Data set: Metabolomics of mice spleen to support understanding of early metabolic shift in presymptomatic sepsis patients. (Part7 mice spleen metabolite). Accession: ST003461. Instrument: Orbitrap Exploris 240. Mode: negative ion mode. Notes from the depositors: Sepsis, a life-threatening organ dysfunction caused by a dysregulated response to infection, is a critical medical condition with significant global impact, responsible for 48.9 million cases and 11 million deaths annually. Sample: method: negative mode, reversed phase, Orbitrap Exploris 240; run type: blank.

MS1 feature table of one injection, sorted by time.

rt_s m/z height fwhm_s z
484 102.957 3.1e4 5 -
484 228.897 2.9e4 7 -
484 822.725 2.8e4 10 -
484 134.914 2.5e4 10 -
484 102.933 8.5e4 3 -
484 384.874 4.7e4 10 -
484 487.994 3.9e4 3 -
484 538.826 3.6e4 43 -
484 778.711 2.9e4 3 -
485 219.950 8.2e4 9 -
485 518.831 4.4e4 28 -
485 221.842 3.9e4 22 -
485 266.896 3.8e4 37 -
486 601.324 8.3e4 3 -
486 241.914 6.7e4 2 -
486 435.206 6.4e4 3 -
486 200.859 4.9e4 8 -
486 121.923 4.0e4 20 -
487 410.812 4.1e4 12 -
487 306.908 3.7e4 49 -
487 114.949 3.1e4 9 -
487 189.940 3.0e4 20 -
487 328.891 2.6e4 9 -
487 624.755 4.4e4 73 -
487 573.789 4.1e4 27 -
487 309.172 3.9e4 3 -
487 386.859 3.1e4 9 -
487 594.838 3.1e4 6 -
487 679.704 2.8e4 3 -
487 320.833 2.7e4 4 -
487 318.891 2.6e4 6 -
487 246.908 2.4e4 7 -
488 102.934 7.4e4 10 -
488 394.085 6.2e4 5 -
488 330.899 3.7e4 45 -
488 147.947 3.1e4 9 -
488 340.203 2.5e4 12 -
488 610.810 5.1e4 42 -
488 598.780 3.1e4 3 -
488 306.859 3.0e4 16 -
488 602.765 2.9e4 26 -
488 321.872 2.9e4 31 -
488 141.868 2.5e4 6 -
489 263.866 3.8e4 12 -
489 188.888 3.5e4 9 -
489 259.872 2.5e4 7 -
489 520.910 2.3e4 5 -
490 622.707 6.0e4 111 -
490 515.823 3.7e4 13 -
490 312.172 3.2e4 11 -
490 148.939 2.4e4 6 -
490 619.767 5.5e4 41 -
490 270.971 4.5e4 55 -
490 406.862 3.4e4 16 -
490 463.890 3.1e4 7 -
490 275.879 2.6e4 9 -
490 388.890 2.5e4 5 -
491 305.861 4.4e4 59 -
491 474.192 4.0e4 24 -
491 860.678 3.0e4 6 -
491 233.890 2.6e4 7 -
492 660.824 4.4e4 63 -
492 407.879 3.0e4 5 -
492 417.849 2.8e4 16 -
492 204.974 2.6e4 14 -
492 158.012 2.5e4 6 -
492 187.936 2.5e4 7 -
492 432.065 3.7e4 3 -
492 483.792 3.3e4 38 -
492 156.895 3.3e4 22 -
492 790.697 2.8e4 9 -
492 644.850 2.5e4 4 -
493 295.137 4.9e4 9 -
493 338.874 4.3e4 36 -
493 744.784 3.7e4 16 -
493 271.874 3.3e4 22 -
493 481.793 3.1e4 19 -
493 117.000 3.0e4 9 -
493 173.876 2.5e4 9 -
494 517.779 3.9e4 44 -
494 327.906 3.9e4 69 -
494 673.742 3.7e4 26 -
494 678.797 3.4e4 33 -
494 508.874 5.4e4 66 -
494 256.921 3.9e4 56 -
494 187.873 3.4e4 9 -
494 204.897 3.4e4 19 -
494 318.872 3.4e4 10 -
494 365.885 3.1e4 5 -
494 538.801 3.1e4 12 -
494 290.854 3.0e4 5 -
494 292.883 2.9e4 4 -
494 181.908 2.8e4 16 -
494 214.926 2.8e4 7 -
494 274.960 2.6e4 4 -
494 480.793 2.4e4 5 -
494 552.776 2.3e4 6 -
495 210.867 6.2e4 11 -
495 464.803 5.9e4 46 -
495 480.811 4.5e4 47 -
495 591.761 2.6e4 8 -
495 134.988 2.4e4 8 -
496 173.909 6.4e4 50 -
496 556.817 4.9e4 49 -
496 159.008 3.9e4 30 -
496 756.741 3.7e4 38 -
496 344.864 3.1e4 12 -
496 535.807 2.7e4 5 -
496 122.894 9.4e4 60 -
496 724.703 6.4e4 60 -
496 184.856 5.4e4 47 -
496 241.914 5.4e4 8 -
496 174.926 4.9e4 38 -
496 163.978 4.6e4 65 -
496 106.944 4.5e4 64 -
496 342.854 4.4e4 71 -
496 468.816 4.0e4 11 -
496 380.922 3.9e4 42 -
496 131.944 3.4e4 39 -
496 146.884 3.2e4 15 -
496 582.881 3.1e4 10 -
496 408.843 3.0e4 6 -
496 597.790 2.6e4 5 -
497 456.006 7.9e4 3 -
497 470.979 7.8e4 3 -
497 102.934 7.4e4 4 -
497 672.780 3.8e4 47 -
497 522.776 3.7e4 7 -
497 126.905 3.3e4 9 -
497 214.880 3.0e4 16 -
497 187.889 2.8e4 23 -
497 246.908 2.5e4 5 -
498 226.900 7.3e4 65 -
498 418.846 3.2e4 5 -
498 579.812 3.1e4 5 -
498 299.825 3.0e4 9 -
498 218.952 2.7e4 7 -
498 556.720 4.2e4 98 -
498 147.939 4.2e4 103 -
498 209.919 4.0e4 8 -
498 324.908 4.0e4 48 -
498 182.902 3.7e4 24 -
498 330.827 3.3e4 14 -
498 288.937 3.2e4 12 -
499 530.792 4.5e4 62 -
499 87.925 3.8e4 28 -
499 100.953 3.6e4 21 -
499 171.886 3.5e4 37 -
499 679.704 3.3e4 7 -
499 611.718 3.1e4 9 -
499 348.839 2.9e4 9 -
500 224.909 4.1e4 28 -
500 617.768 4.1e4 57 -
500 474.781 4.0e4 88 -
500 147.935 3.3e4 14 -
500 347.841 3.3e4 14 -
500 188.888 2.9e4 7 -
500 176.949 2.8e4 19 -
500 166.994 2.6e4 5 -
500 209.928 2.5e4 9 -
500 265.877 2.5e4 6 -
500 556.792 2.4e4 16 -
500 393.894 5.4e4 67 -
500 458.862 5.2e4 59 -
500 214.926 4.5e4 4 -
500 130.875 3.2e4 5 -
500 414.851 3.2e4 13 -
500 314.848 3.2e4 17 -
500 89.941 3.1e4 12 -
500 539.825 2.8e4 7 -
500 158.012 2.4e4 5 -
501 556.764 5.9e4 73 -
501 171.879 5.2e4 61 -
501 362.941 5.2e4 32 -
501 604.792 4.8e4 64 -
501 172.909 4.2e4 49 -
501 515.824 3.8e4 5 -
501 748.724 3.4e4 11 -
501 136.906 3.1e4 21 -
501 319.890 3.1e4 11 -
501 75.009 3.0e4 5 -
501 203.074 2.3e4 5 -
502 161.894 4.8e4 70 -
502 309.857 4.1e4 47 -
502 302.874 3.8e4 18 -
502 202.929 3.2e4 13 -
502 136.984 4.0e4 48 -
502 330.899 4.0e4 20 -
502 127.942 4.0e4 14 -
502 333.865 3.2e4 16 -
503 204.018 6.0e4 60 -
503 228.897 3.4e4 18 -
503 793.690 3.2e4 20 -
503 386.860 2.6e4 5 -
503 134.988 2.5e4 3 -
503 128.871 2.4e4 5 -
504 219.950 8.7e4 17 -
504 598.854 4.9e4 80 -
504 738.767 4.8e4 40 -
504 394.818 4.1e4 59 -
